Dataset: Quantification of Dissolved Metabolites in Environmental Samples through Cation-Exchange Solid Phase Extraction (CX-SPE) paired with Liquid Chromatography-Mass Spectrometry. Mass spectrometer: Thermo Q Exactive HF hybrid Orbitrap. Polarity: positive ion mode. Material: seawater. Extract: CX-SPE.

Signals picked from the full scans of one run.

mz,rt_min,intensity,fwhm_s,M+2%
194.085,0.16,3.6e5,18,-
223.097,0.16,3.6e5,9,-
341.104,0.16,3.1e5,9,-
256.133,0.16,2.9e5,5,-
269.035,0.16,2.6e5,10,-
285.181,0.16,1.7e5,9,-
396.395,0.16,1.6e5,8,-
309.041,0.17,3.7e6,59,-
93.022,0.17,1.1e6,26,34
354.099,0.17,7.7e5,29,-
441.271,0.17,2.6e5,60,-
60.058,0.17,2.3e5,25,-
94.066,0.17,1.9e5,34,-
89.108,0.17,1.3e5,49,-
310.046,0.22,1.3e5,32,-
62.982,0.27,1.4e5,98,-
128.954,0.33,2.1e5,55,-
87.056,0.38,3.5e5,129,-
92.037,0.40,2.7e6,710,-
367.094,0.43,8.6e6,81,-
340.083,0.43,1.9e5,81,-
75.056,0.57,2.9e5,73,-
101.071,0.59,2.3e5,28,-
125.082,0.78,4.5e5,115,-
130.159,0.79,2.6e5,445,-
445.165,0.95,4.9e5,73,-
429.016,1.08,1.8e5,76,-
368.099,1.18,5.4e5,81,-
411.990,1.18,1.8e5,81,-
128.954,1.25,1.7e5,30,-
721.508,1.37,3.5e5,8,16
336.196,1.37,2.9e5,8,-
680.481,1.37,1.5e5,8,-
440.153,1.39,2.3e5,9,-
328.100,1.45,2.3e6,9,4
386.153,1.45,2.3e5,7,-
280.133,1.50,1.2e6,7,-
237.128,1.50,3.3e5,7,-
265.122,1.50,2.9e5,9,-
283.133,1.50,2.8e5,8,-
328.191,1.50,2.0e5,8,-
292.100,1.51,1.7e5,7,-
473.265,1.53,3.0e5,15,-
237.091,1.54,1.5e6,7,-
255.102,1.54,1.0e6,7,-
300.159,1.54,2.8e5,7,-
277.084,1.54,1.9e5,7,-
322.051,1.56,2.6e5,8,-
300.069,1.58,2.4e7,8,4
358.122,1.58,1.9e6,8,5
105.045,1.58,1.3e5,37,-
101.060,1.59,2.7e5,9,-
191.128,1.61,3.5e5,9,-
241.131,1.61,1.4e5,8,-
183.078,1.62,2.0e6,8,-
98.985,1.62,1.0e6,8,-
155.047,1.64,2.8e5,8,-
140.011,1.64,2.5e5,8,-
199.181,1.65,6.5e5,11,-
228.196,1.65,2.6e5,30,-
158.154,1.65,1.6e5,11,-
207.159,1.67,2.7e5,8,-
217.107,1.67,2.1e5,9,-
313.142,1.67,1.4e5,11,-
264.069,1.68,1.5e6,7,4
163.133,1.72,1.7e7,8,1
180.160,1.72,2.9e6,8,-
107.071,1.72,2.5e6,8,2
89.060,1.72,1.0e6,8,-
144.138,1.72,5.8e5,9,-
251.186,1.72,4.5e5,9,-
130.086,1.72,4.2e5,8,-
142.123,1.72,3.7e5,9,-
208.191,1.72,3.1e5,7,-
101.097,1.72,2.4e5,7,-
185.115,1.72,2.4e5,8,-
178.123,1.72,1.6e5,214,-
83.086,1.72,1.5e5,8,-
91.030,1.73,2.8e5,142,-
191.107,1.73,1.7e5,9,-
222.149,1.73,1.5e5,11,-
230.175,1.73,1.4e5,7,-
342.080,1.73,1.4e5,9,-
226.180,1.75,3.9e5,9,-
168.138,1.75,3.2e5,17,-
130.123,1.75,3.1e5,7,-
244.191,1.75,2.2e5,16,-
198.185,1.75,1.7e5,12,-
171.149,1.76,3.9e6,9,-
196.170,1.76,3.5e6,12,-
194.118,1.76,3.8e5,28,-
254.223,1.76,2.5e5,11,-
229.203,1.76,2.2e5,8,-
73.066,1.78,1.0e6,7,-
149.117,1.78,7.8e5,7,-
153.091,1.80,1.3e5,15,-
194.154,1.81,3.4e5,13,-
154.123,1.81,1.8e5,18,-
150.092,1.81,1.3e5,16,-
432.281,1.83,4.0e5,13,-
179.064,1.83,3.4e5,9,-
116.107,1.83,1.8e5,10,-
184.170,1.84,1.1e7,12,1
193.144,1.84,3.8e5,7,-
215.053,1.84,2.0e5,10,-
122.097,1.84,1.7e5,30,-
176.107,1.84,1.6e5,15,-
136.076,1.84,1.6e5,8,-
117.091,1.84,1.4e5,11,-
139.076,1.86,1.8e6,8,-
388.254,1.86,1.2e6,10,-
182.154,1.86,3.6e5,12,-
156.139,1.86,3.2e5,9,-
208.133,1.86,2.5e5,20,-
149.096,1.86,2.3e5,11,-
161.060,1.86,2.3e5,9,-
187.076,1.86,1.9e5,9,-
135.102,1.87,1.3e6,6,-
135.081,1.87,2.4e5,8,-
302.197,1.87,2.2e5,8,-
165.113,1.89,1.6e5,12,-
173.060,1.92,2.0e6,8,-
344.228,1.92,2.0e6,8,3
327.202,1.92,3.0e5,8,-
162.092,1.92,2.1e5,10,-
188.107,1.92,1.8e5,12,-
144.081,1.92,1.5e5,9,-
180.139,1.94,1.7e5,13,-
166.086,1.95,9.3e5,7,-
219.057,1.95,1.5e5,7,-
300.202,1.97,2.7e6,7,2
283.175,1.97,1.4e6,7,-
125.060,1.97,3.0e5,7,-
152.107,1.97,2.1e5,22,-
348.134,1.97,1.5e5,5,-
456.074,1.98,1.3e5,10,-
143.107,2.00,4.3e5,7,-
184.133,2.00,2.8e5,19,-
148.076,2.00,2.0e5,8,-
125.096,2.00,1.7e5,7,-
154.050,2.00,1.4e5,10,-
130.065,2.00,1.4e5,9,-
218.048,2.01,2.0e5,5,-
286.012,2.01,1.8e5,7,-
235.075,2.01,1.7e5,5,-
317.128,2.03,2.1e6,6,4
244.986,2.03,4.2e5,7,-
166.123,2.03,2.0e5,20,-
239.149,2.04,4.5e6,7,2
256.176,2.04,1.6e6,6,-
88.076,2.04,8.8e5,8,-
85.077,2.04,3.3e5,4,-
428.276,2.04,2.5e5,25,-
284.207,2.04,2.1e5,6,-
167.107,2.04,2.1e5,10,-
80.050,2.06,1.7e5,18,-
100.076,2.07,2.8e6,6,-
117.103,2.07,1.8e6,7,-
140.107,2.09,1.2e6,8,-
174.113,2.09,1.3e5,9,-
172.133,2.11,2.7e5,11,-
126.092,2.12,4.2e5,6,-
112.076,2.12,2.3e5,10,-
198.149,2.12,1.7e5,10,-
114.092,2.14,6.9e6,6,-
194.064,2.14,3.1e5,9,-
402.234,2.14,1.3e5,6,-
195.123,2.15,4.7e6,6,-
138.091,2.15,1.1e6,18,-
212.149,2.15,6.5e5,6,-
303.112,2.15,4.8e5,6,-
240.181,2.15,3.4e5,6,-
230.970,2.15,1.6e5,6,-
133.086,2.15,1.4e5,7,-
145.076,2.17,2.2e5,8,-
128.107,2.17,1.5e5,27,-
180.066,2.20,1.6e5,8,-
225.160,2.22,1.9e5,6,-
160.076,2.23,5.9e5,12,-
146.060,2.23,2.9e5,7,-
358.208,2.23,1.9e5,6,-
110.060,2.25,7.6e5,6,-
180.102,2.25,6.8e5,5,-
124.076,2.25,6.1e5,12,-
158.118,2.25,5.9e5,7,-
227.176,2.25,4.5e5,6,-
109.076,2.25,3.7e5,17,-
125.071,2.25,3.7e5,22,-
155.107,2.25,3.2e5,5,-
239.139,2.25,2.6e5,8,-
207.066,2.25,1.4e5,5,-
285.229,2.25,1.4e5,7,-
139.087,2.25,1.4e5,20,-
188.071,2.25,1.4e5,9,-
166.086,2.26,4.3e6,4,-
152.071,2.26,3.9e6,4,-
151.097,2.26,2.6e6,4,-
168.123,2.26,1.0e6,4,-
174.055,2.26,9.2e5,5,-
140.034,2.26,7.2e5,5,-
246.113,2.26,4.5e5,4,-
211.144,2.26,4.5e5,5,-
228.123,2.26,4.3e5,5,-
196.155,2.26,4.0e5,4,-
314.182,2.26,3.9e5,4,-
74.061,2.26,3.8e5,9,-
421.093,2.26,3.5e5,6,-
132.102,2.26,3.5e5,6,-
103.087,2.26,3.4e5,6,-
156.102,2.26,3.1e5,11,-
203.139,2.26,3.1e5,6,-
199.108,2.26,2.8e5,5,-
89.060,2.26,2.7e5,4,-
194.081,2.26,2.5e5,5,-
168.102,2.26,2.4e5,6,-
122.024,2.26,2.3e5,7,-
439.122,2.26,2.3e5,5,-
210.113,2.26,2.2e5,6,-
224.128,2.26,2.2e5,5,-
363.238,2.26,2.2e5,4,-
154.086,2.26,2.1e5,6,-
196.097,2.26,2.0e5,6,-
206.081,2.26,2.0e5,5,-
208.097,2.26,2.0e5,10,-
98.061,2.26,2.0e5,5,-
232.097,2.26,2.0e5,6,-
182.081,2.26,1.9e5,5,-
172.097,2.26,1.8e5,6,-
198.113,2.26,1.8e5,6,-
220.097,2.26,1.8e5,6,-
186.113,2.26,1.7e5,5,-
200.128,2.26,1.7e5,6,-
224.092,2.26,1.6e5,5,-
223.108,2.26,1.6e5,5,-
233.150,2.26,1.5e5,5,-
222.113,2.26,1.5e5,5,-
181.097,2.26,1.5e5,6,-
238.108,2.26,1.4e5,6,-
142.086,2.26,1.4e5,35,-
237.124,2.26,1.4e5,6,-
195.113,2.26,1.4e5,6,-
190.086,2.26,1.3e5,4,-
218.082,2.26,1.3e5,5,-
216.123,2.26,1.3e5,5,-
124.087,2.28,2.6e6,6,2
100.076,2.28,1.8e6,6,-
125.082,2.28,8.8e5,6,-
144.102,2.28,5.8e5,6,-
197.129,2.28,3.1e5,5,-
456.148,2.28,2.1e5,6,-
187.108,2.28,2.0e5,6,-
135.097,2.28,1.6e5,8,-
138.055,2.29,5.3e5,7,-
98.072,2.29,4.1e5,7,-
170.118,2.29,3.7e5,8,-
110.072,2.29,3.1e5,34,-
188.128,2.29,2.7e5,7,-
253.128,2.29,2.5e5,5,-
87.092,2.29,2.0e5,6,-
270.155,2.29,1.7e5,5,-
246.182,2.31,1.7e5,5,-
171.113,2.32,2.1e6,563,-
96.064,2.32,2.0e5,93,-
225.207,2.32,1.8e5,54,-
250.051,2.34,3.6e5,33,11
445.165,2.45,7.7e5,31,8
173.079,2.47,1.5e5,28,-
111.056,2.50,2.1e5,46,-
172.076,2.51,1.2e6,29,-
96.045,2.56,7.1e5,11,-
89.072,2.61,2.0e5,26,-
354.099,2.64,2.9e5,199,-
202.180,2.64,2.9e5,21,-
125.082,2.64,2.8e5,9,-
382.130,2.64,2.1e5,167,-
309.041,2.67,1.9e6,468,-
88.076,2.72,2.6e5,9,-
128.954,2.73,1.5e5,36,-
102.092,2.75,2.6e5,519,-
429.016,2.86,5.7e5,19,47
353.936,2.86,2.7e5,12,-
456.027,2.88,2.5e5,18,48
144.982,2.89,1.5e6,12,44
411.990,2.89,6.2e5,17,45
296.046,2.89,5.8e5,204,-
162.009,2.89,3.8e5,12,-
233.915,2.89,2.0e5,7,-
164.007,2.89,1.7e5,11,-
235.913,2.89,1.6e5,7,-
370.963,2.89,1.5e5,18,-
355.935,2.89,1.3e5,10,-
250.942,2.89,1.3e5,7,-
397.974,2.89,1.3e5,13,-
258.087,2.91,8.3e5,8,5
97.040,2.91,2.9e5,14,-
185.945,2.91,1.6e5,9,-
176.034,2.91,1.6e5,7,-
100.076,2.92,2.8e5,430,-
96.045,2.97,3.9e5,19,-
69.045,3.02,5.6e5,11,-
130.086,3.08,3.9e5,32,-
124.040,3.11,2.5e5,8,-
139.050,3.16,1.7e5,42,-
121.040,3.20,2.2e5,41,-
113.071,3.28,2.8e5,36,-
124.040,3.30,4.0e5,16,-
124.040,3.45,3.9e5,17,-
150.113,3.47,4.1e5,17,-
120.056,3.55,1.5e5,17,-
75.056,3.58,3.8e5,139,-
171.084,3.63,2.6e6,19,-
153.074,3.63,1.6e6,20,-
170.100,3.66,1.6e5,20,-
124.040,3.70,4.8e5,7,-
176.001,3.75,4.4e5,5,-
172.091,3.75,1.8e5,9,-
273.976,3.80,1.6e5,5,-
75.056,3.86,3.9e5,56,-
150.113,3.91,3.9e6,5,-
132.102,3.91,3.1e5,6,-
116.071,3.92,4.3e6,19,-
111.092,3.92,3.7e5,6,-
98.061,3.92,2.4e5,21,-
274.274,3.94,1.8e5,497,-
91.030,4.14,2.9e5,207,-
110.060,4.19,2.4e5,28,-
88.076,4.27,5.1e5,16,-
115.087,4.35,3.6e5,25,-
125.082,4.50,4.2e5,189,-
139.050,4.50,1.4e5,25,-
367.094,4.61,1.1e7,773,-
272.970,4.61,1.9e5,263,-
368.099,4.66,5.9e5,638,-
88.076,4.66,2.3e5,214,-
112.062,4.68,1.8e5,14,-
99.056,4.77,2.3e5,22,-
75.056,5.04,2.6e5,43,-
81.045,5.04,2.0e5,489,-
96.045,5.11,8.0e6,16,-
136.062,5.11,2.3e5,20,-
117.114,5.16,7.6e5,19,-
180.109,5.16,5.8e5,19,-
107.967,5.16,3.9e5,19,-
265.004,5.16,2.0e5,314,-
276.196,5.17,2.1e5,441,-
268.015,5.17,1.5e5,345,-
250.988,5.19,2.3e6,347,-
319.055,5.19,3.2e5,21,-
257.153,5.19,1.8e5,13,-
530.143,5.19,1.5e5,20,-
383.218,5.21,3.3e5,310,-
166.086,5.25,1.8e5,12,-
120.081,5.27,1.8e5,12,-
128.131,5.34,1.6e5,12,-
174.137,5.38,2.2e5,18,-
136.994,5.61,2.9e5,27,-
143.084,5.66,2.0e5,5,-
444.380,5.72,1.7e5,378,-
143.083,5.80,1.1e6,6,-
60.045,5.83,3.3e5,110,-
93.041,5.86,1.6e5,656,-
142.078,5.87,2.2e6,11,-
142.071,5.92,3.2e5,8,-
400.244,5.92,2.3e5,294,-
196.108,6.00,2.1e5,26,-
142.080,6.01,2.3e7,21,1
143.078,6.01,4.0e5,25,-
140.068,6.01,3.3e5,24,-
199.127,6.03,7.8e6,25,-
200.134,6.03,2.4e6,25,-
138.055,6.03,2.2e6,26,-
132.102,6.03,1.8e5,33,-
141.074,6.05,8.1e7,26,-
97.084,6.08,1.5e6,27,-
98.091,6.08,5.1e5,26,-
139.059,6.11,1.8e5,24,-
225.033,6.33,1.4e5,16,-
61.040,6.39,4.7e5,13,-
445.165,6.47,7.2e5,83,-
91.030,6.47,2.8e5,54,-
125.082,6.64,3.9e5,76,-
109.076,6.64,2.8e5,179,-
188.092,6.72,4.3e5,14,-
423.183,6.74,6.6e5,410,-
245.981,6.74,2.6e5,14,-
457.069,6.74,1.7e5,18,-
287.007,6.74,1.5e5,15,-
75.056,6.75,2.8e5,89,-
318.123,6.80,2.1e5,13,-
424.187,6.81,1.3e5,233,-
137.046,6.83,1.4e5,16,-
85.077,6.86,3.1e5,4,-
225.207,6.91,1.8e5,123,-
99.056,6.92,4.0e5,19,-
132.102,6.92,3.4e5,10,-
109.076,7.02,3.1e5,41,-
75.056,7.11,3.1e5,24,-
144.102,7.11,1.3e5,19,-
91.030,7.16,2.5e5,104,-
125.082,7.17,3.1e5,11,-
